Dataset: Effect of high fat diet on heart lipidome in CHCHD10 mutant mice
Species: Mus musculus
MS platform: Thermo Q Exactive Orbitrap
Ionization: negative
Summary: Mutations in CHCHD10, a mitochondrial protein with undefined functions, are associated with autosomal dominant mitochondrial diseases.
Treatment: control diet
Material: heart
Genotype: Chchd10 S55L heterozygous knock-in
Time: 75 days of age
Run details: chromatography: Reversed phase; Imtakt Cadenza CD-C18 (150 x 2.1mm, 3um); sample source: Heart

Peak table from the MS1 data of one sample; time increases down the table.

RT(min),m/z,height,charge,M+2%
15.54,748.5179,4.5e5,1,-
15.54,953.5386,2.7e5,1,17
15.54,910.5585,1.5e5,-,-
15.54,1021.5246,9.8e4,1,-
15.54,1068.6676,9.6e4,1,-
15.54,831.5472,9.4e4,-,-
15.54,970.5281,8.8e4,1,-
15.54,1165.6900,8.4e4,1,32
15.54,1263.7140,7.9e4,-,-
15.54,780.5506,5.9e4,1,-
15.54,786.4728,5.7e4,-,-
15.54,907.4933,5.0e4,-,-
15.58,939.5258,2.1e5,-,-
15.58,1007.5089,7.6e4,-,-
15.58,939.9938,6.2e4,-,-
15.60,838.5607,2.2e5,1,18
15.60,749.4947,1.1e5,-,-
15.60,969.5647,4.7e4,-,-
15.60,1332.7029,4.5e4,-,-
15.60,865.4593,4.4e4,-,-
15.62,839.5048,1.6e5,1,-
15.62,880.5099,8.1e4,1,-
15.62,362.8748,4.7e4,-,-
15.64,602.4822,1.5e5,1,-
15.64,748.4911,1.4e5,-,-
15.64,832.5496,1.3e5,1,-
15.64,1264.7159,1.2e5,1,-
15.64,248.9215,8.5e4,-,-
15.64,634.8810,8.5e4,1,-
15.64,1315.7127,8.2e4,1,-
15.66,1247.7230,3.7e5,1,27
15.66,931.4943,1.9e5,2,-
15.66,860.5812,1.2e5,1,-
15.66,797.4703,5.9e4,1,-
15.66,966.4625,5.5e4,1,-
15.66,767.5402,4.5e4,-,-
15.68,775.5232,5.9e5,1,19
15.68,843.5092,2.6e5,1,19
15.68,780.4794,2.1e5,1,-
15.68,860.4967,1.2e5,1,-
15.68,905.4809,8.3e4,1,-
15.68,326.1872,6.8e4,-,-
15.68,851.5177,6.3e4,1,-
15.68,265.1474,6.2e4,-,-
15.68,602.8913,4.6e4,-,-
15.70,821.5280,2.4e5,1,-
15.70,898.5522,1.5e5,1,-
15.70,892.4652,1.1e5,1,-
15.70,791.4959,1.0e5,-,-
15.70,811.4988,9.9e4,-,-
15.70,911.4972,9.5e4,-,-
15.70,820.4675,8.1e4,1,44
15.70,1508.0900,7.7e4,-,-
15.70,1535.1026,7.3e4,1,-
15.70,915.4696,7.2e4,-,-
15.70,846.4701,6.7e4,-,-
15.70,1526.0265,4.9e4,1,-
15.72,231.9314,3.6e5,-,-
15.72,847.4853,2.8e5,-,-
15.72,898.4842,2.0e5,1,24
15.72,837.4929,1.5e5,-,-
15.72,825.5047,1.1e5,-,-
15.72,1530.0775,1.0e5,1,43
15.72,1539.0398,8.7e4,1,51
15.72,855.4648,6.8e4,-,-
15.72,960.4522,6.2e4,1,62
15.74,838.5185,2.4e5,1,-
15.74,1517.0567,9.8e4,1,81
15.74,950.5845,8.2e4,1,-
15.74,873.4984,7.2e4,-,-
15.74,312.1716,7.0e4,-,-
15.74,725.4765,5.8e4,-,-
15.74,910.4381,5.6e4,1,-
15.76,744.4978,5.5e5,-,-
15.76,1509.0926,8.3e4,1,-
15.76,914.4589,7.9e4,-,-
15.76,784.5484,6.8e4,1,-
15.76,473.2820,6.5e4,-,-
15.76,936.5244,6.1e4,-,-
15.76,757.5547,6.0e4,-,-
15.76,1544.0674,5.6e4,1,-
15.76,803.5513,5.6e4,-,-
15.76,916.4682,5.2e4,-,-
15.78,858.5117,2.4e5,-,-
15.78,868.5307,2.3e5,-,-
15.78,909.5091,1.5e5,-,-
15.78,848.4892,1.2e5,-,-
15.78,856.5025,1.0e5,-,-
15.78,970.5763,8.7e4,1,-
15.78,903.4916,6.7e4,-,-
15.78,894.4713,6.5e4,1,-
15.78,379.2680,6.3e4,-,-
15.78,695.9948,6.0e4,-,-
15.78,872.4520,5.8e4,-,-
15.80,841.5215,5.7e5,-,-
15.80,1529.0820,7.8e4,-,-
15.80,1595.0855,6.1e4,-,-
15.80,926.4952,5.6e4,-,-
15.80,1585.1148,5.2e4,1,-
15.82,774.5081,4.2e5,-,-
15.82,1221.7462,2.9e5,1,-
15.82,866.5472,2.5e5,-,-
15.82,1012.5503,1.4e5,1,-
15.82,961.5507,1.2e5,-,-
15.82,795.5584,1.1e5,1,-
15.82,1006.5332,8.9e4,1,-
15.82,960.5379,7.1e4,-,-
15.82,740.5221,4.9e4,-,-
15.82,768.5407,4.9e4,-,-
15.84,893.5663,3.9e5,-,-
15.84,788.5479,3.7e5,1,-
15.84,928.5430,5.6e4,-,-
15.84,1029.5390,5.5e4,-,-
15.84,880.5871,4.8e4,-,-
15.84,766.5020,4.5e4,-,-
15.84,306.0760,4.5e4,-,-
15.85,778.5689,1.4e5,1,-
15.85,924.5608,8.0e4,-,-
15.87,619.4342,1.8e5,-,-
15.87,806.5356,7.8e4,-,-
15.87,804.4804,7.6e4,-,-
15.87,1054.5227,7.6e4,-,-
15.87,810.5654,6.6e4,-,-
15.89,869.5561,6.1e5,1,-
15.89,986.5349,4.6e5,1,27
15.89,935.5334,3.4e5,-,-
15.89,810.5285,2.4e5,-,-
15.89,908.5188,2.0e5,-,-
15.89,1559.1011,1.5e5,1,41
15.89,1002.5073,1.2e5,-,-
15.89,937.5453,1.0e5,-,-
15.89,1580.0925,9.3e4,1,-
15.89,650.9487,9.1e4,-,-
15.89,782.5345,7.0e4,-,-
15.89,608.2454,4.7e4,-,-
15.91,775.5101,1.3e5,-,-
15.91,1055.5373,1.2e5,-,-
15.91,1037.4935,1.1e5,-,-
15.93,1048.5043,1.3e5,-,-
15.95,981.5226,2.7e5,1,-
15.95,998.4907,2.4e5,1,51
15.95,1266.9833,1.4e5,-,-
15.97,847.5335,4.8e5,1,-
15.97,694.9934,2.2e5,-,-
15.97,620.4375,1.3e5,-,-
15.97,964.5404,1.2e5,1,-
15.99,212.6425,5.0e5,-,-
15.99,934.5225,4.2e5,-,-
15.99,293.1757,3.6e5,-,-
15.99,902.5307,3.4e5,-,-
15.99,851.2168,2.4e5,1,-
15.99,212.8934,2.1e5,-,-
15.99,796.5141,2.1e5,-,-
15.99,1568.0668,1.4e5,-,-
15.99,834.5656,1.4e5,-,-
15.99,991.6393,1.3e5,-,-
15.99,212.5196,1.2e5,-,-
15.99,849.9241,1.0e5,-,-
15.99,1038.4968,7.0e4,-,-
15.99,720.4974,6.2e4,-,-
15.99,748.5681,6.1e4,-,-
16.03,980.5167,5.1e5,-,-
16.03,766.5385,1.6e5,-,-
16.03,212.7680,1.2e5,-,-
16.05,814.5607,5.4e5,-,-
16.05,808.5359,3.5e5,-,-
16.05,733.5033,1.9e5,1,-
16.07,921.5595,2.2e5,-,-
16.07,690.0049,1.1e5,-,-
16.09,936.5374,2.1e5,-,-
16.10,866.5466,3.7e5,-,-
16.10,903.5337,1.6e5,-,-
16.12,946.5685,1.8e5,-,-
16.12,1573.1232,1.4e5,-,-
16.12,809.5411,1.4e5,-,-
16.12,830.4967,1.1e5,1,-
16.14,645.4497,5.3e5,1,-
16.14,799.5488,3.7e5,-,-
16.14,1544.0687,2.9e5,1,-
16.14,862.5439,1.5e5,-,-
16.14,1579.0847,6.6e4,-,-
16.16,695.4641,2.6e5,1,-
16.16,1012.5502,1.4e5,-,-
16.16,1570.0815,1.3e5,1,-
16.16,1006.5341,9.6e4,1,-
16.16,927.5201,7.7e4,-,-
16.16,873.5480,6.5e4,1,-
16.18,893.5661,5.0e5,1,-
16.18,960.5370,1.4e5,-,-
16.18,994.5243,1.0e5,-,-
16.18,797.5333,8.6e4,-,-
16.18,809.5510,6.7e4,-,-
16.18,765.5168,6.4e4,-,-
16.18,271.0455,5.4e4,-,-
16.20,806.4956,5.7e5,1,-
16.20,977.5379,4.8e5,1,27
16.20,961.5491,1.4e5,-,-
16.20,823.4863,1.3e5,1,-
16.20,1221.7455,1.1e5,-,-
16.20,1002.5082,8.5e4,-,-
16.20,312.1717,8.0e4,-,-
16.20,801.5033,7.7e4,-,-
16.20,695.9946,7.5e4,-,-
16.20,1039.5068,7.3e4,-,-
16.20,1065.9940,6.2e4,-,-
16.20,868.4628,5.3e4,-,-
16.20,277.1440,5.2e4,-,-
16.22,953.5366,2.2e5,1,-
16.22,1576.0726,1.7e5,1,57
16.22,694.4817,1.7e5,-,-
16.22,1207.7585,1.5e5,-,-
16.22,1003.5233,9.4e4,-,-
16.22,822.4703,7.1e4,-,-
16.24,838.5010,5.9e5,1,-
16.24,855.4914,1.8e5,-,-
16.24,874.4826,1.1e5,-,-
16.24,724.4922,1.0e5,-,-
16.24,221.1541,7.6e4,-,-
16.24,900.4719,7.1e4,1,-
16.24,970.5190,6.9e4,-,-
16.24,340.2029,5.8e4,-,-
16.24,1054.5230,5.8e4,-,-
16.24,271.2276,4.4e4,-,-
16.26,844.5503,2.2e5,1,19
16.26,906.4873,1.4e5,1,-
16.26,822.5664,1.0e5,-,-
16.26,833.5098,7.5e4,-,-
16.26,294.1788,6.6e4,-,-
16.26,988.5426,6.3e4,-,-
16.26,780.4792,6.1e4,-,-
16.26,362.8749,5.6e4,-,-
16.26,1273.7370,4.8e4,-,-
16.28,789.5261,3.0e5,-,-
16.28,721.4799,2.2e5,1,-
16.28,839.5442,1.8e5,-,-
16.28,836.5798,1.5e5,1,-
16.28,886.5070,9.1e4,-,-
16.28,794.5338,5.6e4,-,-
16.28,547.5067,4.9e4,-,-
16.30,813.5266,1.6e5,-,-
16.30,784.5130,1.5e5,1,-
16.30,906.6157,1.3e5,1,-
16.30,309.1704,6.8e4,-,-
16.30,854.4773,6.1e4,-,-
16.30,564.4970,5.1e4,-,-
16.32,883.5388,5.3e5,1,-
16.32,818.5170,3.4e5,1,-
16.32,1473.0798,2.2e5,1,60
16.32,767.5189,1.9e5,1,-
16.32,945.5127,1.4e5,-,-
16.32,951.5270,9.9e4,1,-
16.32,1441.0831,9.3e4,1,-
16.32,899.5142,6.7e4,-,-
16.32,542.4536,6.6e4,-,-
16.34,832.5438,3.5e5,1,-
16.34,877.5252,3.1e5,1,-
16.34,1553.1271,2.6e5,1,56
16.34,831.5274,2.3e5,-,-
16.34,805.5236,2.1e5,-,-
16.34,895.4959,1.6e5,1,-
16.34,525.4632,1.1e5,-,-
16.34,778.5386,1.1e5,-,-
16.34,1579.1399,9.6e4,1,-
16.34,690.5057,7.7e4,-,-
16.34,900.5272,7.0e4,-,-
16.36,1467.1245,1.5e5,1,-
16.36,888.6453,1.0e5,-,-
16.36,650.9490,1.0e5,1,-
16.36,748.1072,7.3e4,-,-
16.37,809.5186,3.4e5,-,-
16.37,1518.1178,2.0e5,1,-
16.37,720.4964,1.4e5,-,-
16.39,810.5277,5.9e5,1,-
16.39,1560.0795,3.7e5,1,-
16.39,892.4879,2.7e5,-,-
16.39,236.1048,1.7e5,-,-
16.39,297.1523,1.1e5,-,-
16.39,687.5090,8.8e4,-,-
16.39,297.2432,4.8e4,-,-
16.41,918.4786,4.3e5,-,-
16.41,691.0005,3.0e5,-,-
16.41,919.5043,2.7e5,-,-
16.41,634.8810,1.2e5,-,-
16.43,747.4962,6.1e5,-,-
16.43,924.4975,5.0e5,1,-
16.43,979.4518,4.3e5,1,-
16.43,872.4858,3.4e5,1,-
16.43,233.1541,1.5e5,-,-
16.43,932.5003,1.3e5,-,-
16.43,833.9087,1.3e5,-,-
16.43,840.5735,1.2e5,-,-
16.43,934.4568,1.1e5,-,-
16.43,1566.9629,1.1e5,-,-
16.45,325.1840,3.6e5,1,-
16.45,902.5141,3.2e5,1,-
16.45,975.4552,2.4e5,-,-
16.45,937.4558,2.0e5,1,-
16.45,936.4538,2.0e5,-,-
16.45,208.8855,2.0e5,-,-
16.45,734.4617,1.6e5,-,-
16.45,208.5116,6.9e4,-,-
16.47,208.6347,4.9e5,-,-
16.47,1572.1658,4.6e5,1,55
16.47,1566.0713,4.0e5,1,54
16.47,835.1679,1.9e5,-,-
16.47,793.5335,1.6e5,-,-
16.47,473.2817,7.0e4,-,-
16.49,810.5660,1.5e5,-,-
16.49,208.7602,1.3e5,-,-
16.51,1529.1248,3.9e5,1,-
16.51,850.6238,2.5e5,-,-
16.51,346.0553,1.4e5,-,-
16.53,722.6138,3.9e5,1,-
16.53,207.6352,1.7e5,-,-
16.55,1565.1989,5.3e5,-,-
16.55,781.6307,5.0e5,-,-
16.55,748.4997,3.7e5,-,-
16.55,716.5228,3.4e5,-,-
16.55,874.5527,2.9e5,-,-
16.57,1558.1029,5.5e5,1,-
16.57,206.6428,5.4e5,-,-
16.57,723.4966,3.8e5,1,-
16.57,759.5179,2.9e5,-,-
16.57,956.5179,2.8e5,1,-
16.57,1366.9756,2.6e5,-,-
16.57,206.8937,2.2e5,-,-
16.57,825.9308,2.2e5,-,-
16.57,206.7682,1.2e5,-,-
16.58,213.8258,2.6e5,-,-
16.60,869.5668,3.3e5,-,-
16.64,849.5474,5.6e5,-,-
16.64,792.5535,4.5e5,-,-
16.64,842.5468,3.9e5,-,-
16.66,692.0001,4.8e5,-,-
16.68,231.9312,4.4e5,-,-
16.68,884.8476,3.8e5,1,-
16.68,1015.5082,3.2e5,-,-
16.68,221.5154,1.8e5,-,-
16.68,887.2354,1.5e5,-,-
16.70,221.6408,4.4e5,-,-
16.70,793.5570,2.8e5,-,-
16.70,221.2670,1.6e5,-,-
16.72,732.4965,6.0e5,-,-
16.72,920.5647,4.6e5,1,-
16.72,885.6910,4.1e5,-,-
16.72,1026.4745,2.9e5,-,-
16.74,1193.7524,4.5e5,-,-
16.74,205.2875,7.6e4,-,-
16.74,219.2804,5.9e4,-,-
16.76,821.5350,5.8e5,1,-
16.76,205.1476,2.2e5,-,-
16.78,880.5987,3.9e5,-,-
16.78,969.5103,2.8e5,-,-
16.78,892.4647,2.6e5,-,-
16.78,763.0631,1.3e5,-,-
16.81,1596.0951,4.2e5,-,-
16.81,293.1755,4.2e5,-,-
16.81,726.5090,2.0e5,-,-
16.81,208.7341,8.7e4,-,-
16.81,473.2820,8.7e4,-,-
16.83,918.4816,2.9e5,-,-
16.85,872.4860,2.4e5,-,-
16.87,851.5192,3.4e5,-,-
16.87,1466.9718,2.2e5,-,-
16.89,585.3281,3.8e5,-,-
16.89,902.5529,2.7e5,-,-
16.91,1219.7662,3.1e5,-,-
16.93,772.5283,3.2e5,-,-
16.93,1165.9872,3.0e5,-,-
16.93,774.5450,2.8e5,-,-
16.95,200.8933,3.0e5,-,-
16.95,586.3299,1.1e5,-,-
16.97,1537.0567,3.9e5,-,-
16.97,699.4954,3.2e5,-,-
16.97,860.5443,2.4e5,-,-
16.97,200.7679,1.5e5,-,-
16.97,804.1593,1.2e5,-,-
16.97,215.3900,6.6e4,-,-
16.99,770.5604,2.9e5,-,-
16.99,200.8974,5.0e4,-,-
17.02,890.5913,3.1e5,-,-
17.02,1538.0595,3.0e5,-,-
17.02,803.1620,2.8e5,-,-
17.04,929.5373,4.1e5,1,-
17.04,1366.9756,2.3e5,-,-
17.04,829.2083,2.1e5,-,-
17.04,203.8554,1.6e5,-,-
17.06,1595.1081,4.7e5,1,-
17.06,1559.0531,1.8e5,-,-
17.06,1577.1060,1.7e5,-,-
17.08,828.6416,4.3e5,-,-
17.08,207.1463,3.2e5,-,-
17.08,207.3972,1.6e5,-,-
17.10,891.5944,1.4e5,-,-
17.12,849.5486,2.2e5,-,-
17.12,822.5665,1.9e5,-,-
17.12,976.5063,1.1e5,-,-
17.12,1566.9635,6.5e4,-,-
17.12,207.2717,4.7e4,-,-
17.14,958.5333,2.2e5,1,-
